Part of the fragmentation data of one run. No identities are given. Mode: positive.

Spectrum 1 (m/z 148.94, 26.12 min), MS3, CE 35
{"mz": [89.291, 131.040],
 "intensity": [75, 100]}

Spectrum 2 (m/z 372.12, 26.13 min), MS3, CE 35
{"mz": [129.997, 148.030, 224.926, 326.015, 354.170],
 "intensity": [10, 100, 45, 8, 90]}

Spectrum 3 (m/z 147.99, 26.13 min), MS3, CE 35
{"mz": [101.962, 130.004],
 "intensity": [19, 100]}

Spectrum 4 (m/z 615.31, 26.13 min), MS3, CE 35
{"mz": [222.137, 224.193, 244.145, 351.282, 353.323, 357.141, 358.299, 369.195, 375.357, 379.237, 448.301, 449.972, 465.206, 466.502, 469.469, 482.337, 483.597, 484.386, 500.333, 504.689, 509.376, 526.171, 528.361, 534.352, 539.376, 543.399, 549.358, 551.932, 566.552, 567.519, 596.548, 597.461, 598.382],
 "intensity": [7, 7, 7, 11, 4, 5, 14, 20, 53, 6, 7, 4, 13, 32, 7, 6, 14, 87, 45, 8, 5, 6, 9, 5, 44, 27, 15, 5, 5, 22, 17, 100, 35]}

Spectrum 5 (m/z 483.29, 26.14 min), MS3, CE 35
{"mz": [241.347, 368.318, 372.525, 448.449, 455.245, 465.297, 466.437],
 "intensity": [5, 31, 5, 5, 6, 43, 100]}

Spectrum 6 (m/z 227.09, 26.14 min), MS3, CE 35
{"mz": [115.914, 180.977, 209.057],
 "intensity": [22, 14, 100]}

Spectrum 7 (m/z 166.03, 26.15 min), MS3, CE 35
{"mz": [120.038, 148.811],
 "intensity": [100, 11]}

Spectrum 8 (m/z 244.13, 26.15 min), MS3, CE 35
{"mz": [130.017, 147.050, 226.065, 227.170],
 "intensity": [8, 100, 7, 82]}

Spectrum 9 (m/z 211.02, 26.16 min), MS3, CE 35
{"mz": [166.967, 183.112],
 "intensity": [21, 100]}

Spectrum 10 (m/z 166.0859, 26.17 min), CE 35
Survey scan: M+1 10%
{"mz": [119.951, 148.886],
 "intensity": [100, 10]}

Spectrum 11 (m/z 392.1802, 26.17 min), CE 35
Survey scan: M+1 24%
{"mz": [120.017, 166.029, 227.062],
 "intensity": [7, 54, 100]}

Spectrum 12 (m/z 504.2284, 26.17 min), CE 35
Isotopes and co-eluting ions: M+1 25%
{"mz": [146.945, 245.071, 260.131, 358.056, 468.286, 469.319, 486.200],
 "intensity": [12, 30, 67, 100, 8, 5, 30]}

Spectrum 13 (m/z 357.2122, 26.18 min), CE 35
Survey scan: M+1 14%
{"mz": [130.058, 147.053, 183.087, 210.999, 244.116, 340.305],
 "intensity": [9, 22, 11, 47, 100, 8]}

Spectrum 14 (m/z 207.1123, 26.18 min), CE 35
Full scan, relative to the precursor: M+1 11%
{"mz": [89.002, 128.964, 132.894, 144.921, 151.027, 161.112, 162.105, 189.203],
 "intensity": [46, 18, 72, 54, 100, 16, 22, 33]}

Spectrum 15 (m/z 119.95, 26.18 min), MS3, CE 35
{"mz": [92.941, 103.074],
 "intensity": [92, 100]}

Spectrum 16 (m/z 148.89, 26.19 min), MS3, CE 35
{"mz": [131.032],
 "intensity": [100]}

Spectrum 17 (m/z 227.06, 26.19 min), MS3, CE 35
{"mz": [116.006, 181.109, 209.114],
 "intensity": [19, 13, 100]}

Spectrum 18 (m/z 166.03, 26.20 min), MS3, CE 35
{"mz": [119.946, 149.028],
 "intensity": [100, 11]}

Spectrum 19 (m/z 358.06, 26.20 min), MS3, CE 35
{"mz": [244.991, 298.264, 313.195, 329.872, 340.185],
 "intensity": [100, 5, 8, 20, 11]}

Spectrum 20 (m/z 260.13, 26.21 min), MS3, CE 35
{"mz": [130.012, 146.900, 225.087, 226.181, 242.083, 243.148],
 "intensity": [11, 95, 11, 11, 14, 100]}

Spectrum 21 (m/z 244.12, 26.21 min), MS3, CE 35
{"mz": [129.949, 146.968, 226.089, 227.063],
 "intensity": [12, 100, 10, 91]}

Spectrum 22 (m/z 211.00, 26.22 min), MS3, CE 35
{"mz": [126.039, 182.973],
 "intensity": [6, 100]}

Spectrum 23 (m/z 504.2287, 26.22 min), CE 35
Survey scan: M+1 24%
{"mz": [146.965, 245.025, 260.212, 329.880, 358.051, 468.181, 469.316, 486.181, 487.161],
 "intensity": [13, 32, 71, 6, 100, 8, 9, 35, 6]}

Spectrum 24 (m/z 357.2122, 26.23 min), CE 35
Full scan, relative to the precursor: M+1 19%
{"mz": [129.903, 147.042, 183.037, 210.999, 244.108, 340.218],
 "intensity": [7, 22, 11, 43, 100, 8]}

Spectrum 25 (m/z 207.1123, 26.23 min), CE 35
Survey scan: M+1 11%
{"mz": [106.931, 133.095, 144.969, 147.188, 147.882, 151.093, 153.088, 160.838, 166.035, 189.019],
 "intensity": [20, 46, 30, 5, 10, 100, 8, 4, 7, 45]}

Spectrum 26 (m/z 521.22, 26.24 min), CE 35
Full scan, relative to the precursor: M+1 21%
{"mz": [356.131],
 "intensity": [100]}

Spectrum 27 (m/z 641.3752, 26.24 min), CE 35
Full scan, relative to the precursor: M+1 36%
{"mz": [221.071, 235.188, 251.160, 263.193, 343.345, 351.363, 361.293, 362.242, 364.212, 379.290, 382.344, 400.321, 513.372, 623.417],
 "intensity": [5, 9, 6, 5, 7, 5, 41, 10, 20, 100, 33, 25, 10, 7]}

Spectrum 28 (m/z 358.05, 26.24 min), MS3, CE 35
{"mz": [245.052, 298.156, 313.191, 322.070, 329.941, 340.187],
 "intensity": [100, 6, 6, 5, 16, 12]}

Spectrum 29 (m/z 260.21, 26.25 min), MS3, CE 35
{"mz": [146.955, 225.224, 226.168, 242.127, 243.129],
 "intensity": [67, 7, 6, 22, 100]}

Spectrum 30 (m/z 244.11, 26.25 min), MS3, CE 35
{"mz": [129.973, 147.032, 226.964],
 "intensity": [9, 100, 80]}

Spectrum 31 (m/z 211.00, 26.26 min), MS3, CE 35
{"mz": [125.913, 167.167, 183.135],
 "intensity": [10, 6, 100]}

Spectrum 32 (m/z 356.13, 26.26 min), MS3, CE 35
{"mz": [130.045, 148.004, 209.130, 320.348, 338.207],
 "intensity": [10, 100, 34, 4, 50]}

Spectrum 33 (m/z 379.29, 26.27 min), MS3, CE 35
{"mz": [221.211, 224.254, 231.148, 242.276, 251.176, 279.296, 351.320, 361.318, 362.374],
 "intensity": [32, 9, 4, 8, 14, 6, 14, 100, 21]}

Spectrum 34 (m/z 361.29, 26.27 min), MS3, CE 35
{"mz": [233.183, 343.337, 344.277],
 "intensity": [41, 100, 17]}

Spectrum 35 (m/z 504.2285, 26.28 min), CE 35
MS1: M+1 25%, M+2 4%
{"mz": [147.050, 245.064, 260.115, 330.071, 340.073, 358.131, 468.317, 469.238, 486.221],
 "intensity": [13, 31, 66, 6, 4, 100, 7, 7, 40]}

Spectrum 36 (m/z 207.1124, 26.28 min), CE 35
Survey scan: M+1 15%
{"mz": [133.034, 144.905, 151.003, 161.088, 171.931, 178.795, 188.784],
 "intensity": [20, 9, 100, 21, 5, 27, 18]}

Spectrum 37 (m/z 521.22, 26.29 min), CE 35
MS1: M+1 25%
{"mz": [356.113],
 "intensity": [100]}

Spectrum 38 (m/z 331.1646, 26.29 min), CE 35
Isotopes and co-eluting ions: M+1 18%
{"mz": [166.071, 215.956, 242.250, 242.940, 243.942, 313.335, 322.180, 323.681],
 "intensity": [100, 7, 5, 5, 7, 15, 34, 4]}

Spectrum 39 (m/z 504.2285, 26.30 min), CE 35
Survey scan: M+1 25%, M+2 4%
{"mz": [146.994, 147.973, 243.250, 244.954, 246.020, 260.127, 261.229, 358.061, 359.044, 469.190, 470.250, 486.228, 487.289, 488.286],
 "intensity": [16, 4, 5, 37, 19, 80, 42, 100, 76, 11, 5, 27, 40, 6]}

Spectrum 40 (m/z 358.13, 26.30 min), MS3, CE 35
{"mz": [245.082, 298.245, 313.109, 329.955, 340.248],
 "intensity": [100, 7, 5, 16, 8]}

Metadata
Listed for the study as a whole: food metagenome, blank sample
Acquired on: LTQ-FT (Thermo Fisher Scientific)
Run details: food: Cheeses (processed); organism: food metagenome
Title: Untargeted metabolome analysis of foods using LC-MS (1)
